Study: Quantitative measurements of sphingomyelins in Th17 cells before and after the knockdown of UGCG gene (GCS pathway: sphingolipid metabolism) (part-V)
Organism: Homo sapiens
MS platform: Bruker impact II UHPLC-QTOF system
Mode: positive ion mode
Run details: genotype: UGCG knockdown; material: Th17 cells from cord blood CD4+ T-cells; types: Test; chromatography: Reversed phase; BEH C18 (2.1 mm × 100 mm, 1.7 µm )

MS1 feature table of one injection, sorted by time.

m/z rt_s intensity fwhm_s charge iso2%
626.531 394 3.5e3 6 1 20
563.460 394 3.0e3 3 1 -
558.505 394 1.9e3 3 - -
523.469 394 1.7e3 5 - -
581.435 394 1.0e3 3 - -
440.480 394 7.9e2 7 - -
616.495 394 7.4e2 8 - -
671.429 394 7.4e2 6 - -
745.617 395 4.7e3 5 - -
657.482 395 1.7e3 7 - -
818.562 395 1.4e3 4 1 -
1146.313 395 1.2e3 3 1 94
750.536 395 1.2e3 11 - -
561.520 395 8.9e2 5 - -
641.508 395 7.9e2 4 - -
521.326 395 7.5e2 39 - -
469.390 395 7.4e2 7 - -
347.313 395 7.0e2 4 - -
696.646 395 4.7e3 4 1 -
740.495 395 1.0e3 3 - -
717.506 395 1.0e3 12 - -
655.501 395 9.9e2 27 - -
732.548 396 3.2e3 7 1 -
746.503 396 1.7e3 4 1 -
610.537 396 1.3e3 8 1 -
636.551 396 1.2e3 4 - -
855.624 396 9.8e2 8 2 -
313.271 396 9.0e2 8 - -
520.330 396 8.3e2 47 - -
764.461 396 7.1e2 3 - -
302.141 396 7.1e2 19 - -
729.558 396 3.3e3 8 - -
631.468 396 2.8e3 8 1 -
615.490 396 1.7e3 9 - -
673.474 396 1.6e3 10 1 -
833.612 396 1.0e3 9 2 -
698.506 397 1.0e3 5 - -
700.566 397 9.7e2 24 1 -
283.173 397 8.3e2 14 - -
652.548 397 7.2e2 7 - -
674.553 397 6.9e2 6 - -
966.308 397 2.9e3 4 1 65
836.604 397 1.2e3 7 - -
674.495 397 8.3e2 5 - -
349.278 397 7.8e2 7 - -
751.539 397 7.1e2 12 - -
591.426 398 9.4e2 54 - -
852.584 398 8.9e2 4 - -
695.481 398 8.3e2 12 - -
769.536 398 7.9e2 5 - -
666.461 398 7.1e2 27 - -
730.563 399 1.6e3 8 - -
798.632 399 1.2e3 10 1 -
557.441 399 7.1e2 40 - -
590.547 399 3.0e3 4 1 -
840.643 399 1.8e3 7 1 -
711.527 399 1.3e3 5 - -
659.480 399 1.2e3 18 - -
651.443 399 1.1e3 15 1 62
792.548 399 9.0e2 5 1 -
226.104 399 7.8e2 28 - -
786.303 400 4.1e3 4 1 55
610.421 400 2.3e3 4 1 57
603.379 400 1.4e3 5 - -
600.550 400 1.4e3 5 - -
854.578 400 9.9e2 184 - -
684.571 400 8.2e2 23 - -
574.537 400 3.2e3 4 1 54
558.484 400 1.7e3 5 1 -
878.580 400 1.7e3 5 1 -
666.502 400 1.0e3 52 - -
908.707 400 9.0e2 6 - -
689.525 400 8.3e2 34 - -
241.885 400 8.2e2 26 - -
962.540 400 8.0e2 5 - -
752.403 400 7.6e2 12 - -
599.509 400 7.5e2 3 - -
439.379 400 6.9e2 18 - -
850.533 401 3.0e3 5 1 62
273.006 401 1.2e3 48 - -
671.460 401 3.9e3 4 1 -
678.538 401 2.6e3 4 1 -
529.458 401 2.2e3 9 - -
946.566 401 1.6e3 6 1 -
824.517 401 1.5e3 5 1 67
734.644 401 8.7e2 4 - -
655.488 402 2.7e3 4 1 -
852.565 402 2.0e3 4 1 -
920.550 402 1.7e3 5 1 -
473.395 402 1.3e3 5 - -
545.453 402 1.3e3 4 - -
936.525 402 8.8e2 4 - -
537.484 402 8.2e2 7 - -
289.254 402 7.4e2 12 - -
776.559 402 1.1e3 3 - -
955.729 403 2.0e3 4 1 -
639.471 403 1.5e3 8 - -
833.645 403 1.4e3 5 1 -
577.477 403 8.5e2 7 - -
739.520 403 8.1e2 5 - -
707.515 403 7.4e2 5 - -
593.445 403 1.5e3 12 - -
716.548 403 1.0e3 21 - -
881.753 403 8.6e2 2 - -
615.451 403 8.3e2 27 - -
939.754 404 1.3e3 4 1 -
720.521 404 1.0e3 6 - -
929.713 404 7.8e2 2 - -
308.049 404 7.4e2 15 - -
705.504 404 2.1e3 14 - -
608.469 404 8.5e2 4 - -
837.678 404 8.2e2 7 - -
623.497 405 1.2e3 11 - -
368.217 405 1.2e3 52 - -
530.462 405 1.2e3 9 - -
588.532 405 9.2e2 3 - -
760.459 405 8.6e2 19 - -
780.585 406 2.7e3 5 1 -
567.413 406 2.0e3 5 1 -
799.245 406 1.9e3 4 - -
747.632 406 9.6e2 7 - -
425.362 406 9.3e2 36 - -
469.389 406 8.1e2 12 - -
786.246 406 7.0e2 3 - -
541.447 406 7.0e2 4 - -
307.032 406 2.0e3 22 - -
800.246 406 1.6e3 4 1 -
779.147 406 8.9e2 2 - -
787.251 406 8.3e2 3 - -
822.138 406 7.9e2 3 - -
812.585 406 7.4e2 2 - -
742.276 407 1.7e3 4 1 53
635.455 407 1.3e3 19 1 -
615.452 407 8.6e2 21 - -
595.411 407 8.1e2 4 - -
609.589 407 5.1e3 5 1 12
790.529 407 2.9e3 4 1 17
781.611 407 1.8e3 3 1 -
605.430 407 1.6e3 6 1 -
784.519 407 1.5e3 4 1 -
776.574 407 1.1e3 7 1 -
569.360 407 9.7e2 34 - -
589.454 407 6.8e2 4 - -
647.545 408 4.1e3 5 1 18
776.611 408 3.6e3 10 1 20
605.546 408 2.7e3 4 1 30
310.233 408 2.1e3 136 - -
733.534 408 1.9e3 28 - -
714.583 408 1.6e3 6 1 -
371.314 408 8.8e2 78 - -
471.204 408 7.3e2 4 - -
742.531 408 1.3e3 5 1 -
717.557 408 1.2e3 15 - -
690.619 408 1.1e3 4 - -
596.219 408 7.6e2 37 - -
241.885 408 7.6e2 10 - -
371.239 408 7.3e2 18 - -
772.580 409 4.3e3 9 1 -
808.486 409 1.1e3 4 - -
276.194 409 8.7e2 35 - -
579.531 409 8.1e2 3 - -
818.184 409 8.0e2 9 - -
214.250 409 7.6e2 8 - -
775.590 409 7.1e2 6 - -
556.526 409 7.0e2 6 - -
683.458 409 7.0e2 12 - -
577.456 410 1.9e3 6 1 -
535.466 410 1.1e3 4 - -
803.631 410 8.0e2 7 - -
593.430 410 4.4e3 6 1 17
683.497 410 1.7e3 4 1 -
761.612 410 1.6e3 4 - -
530.511 410 1.4e3 4 - -
662.567 410 1.1e3 3 - -
494.452 410 8.8e2 3 - -
513.484 410 8.8e2 4 - -
667.520 410 8.0e2 5 - -
363.074 410 7.8e2 42 - -
551.440 410 7.3e2 8 - -
419.312 410 7.2e2 11 - -
623.447 410 7.2e2 7 - -
745.637 411 1.4e3 4 - -
690.538 411 8.6e2 7 - -
794.561 411 7.4e2 8 - -
439.379 411 7.4e2 11 - -
802.628 411 1.4e3 8 - -
757.633 411 9.0e2 11 - -
891.651 411 8.5e2 8 - -
519.292 412 1.5e3 4 - -
585.241 412 1.5e3 4 - -
284.292 412 9.3e2 141 - -
577.211 412 9.0e2 3 - -
562.249 412 1.8e3 4 1 97
517.293 412 1.3e3 4 - -
706.507 412 1.2e3 19 - -
243.285 412 8.7e2 10 - -
636.635 413 8.5e2 5 - -
220.892 413 8.4e2 33 - -
728.597 413 7.9e2 23 - -
814.681 413 8.6e2 6 - -
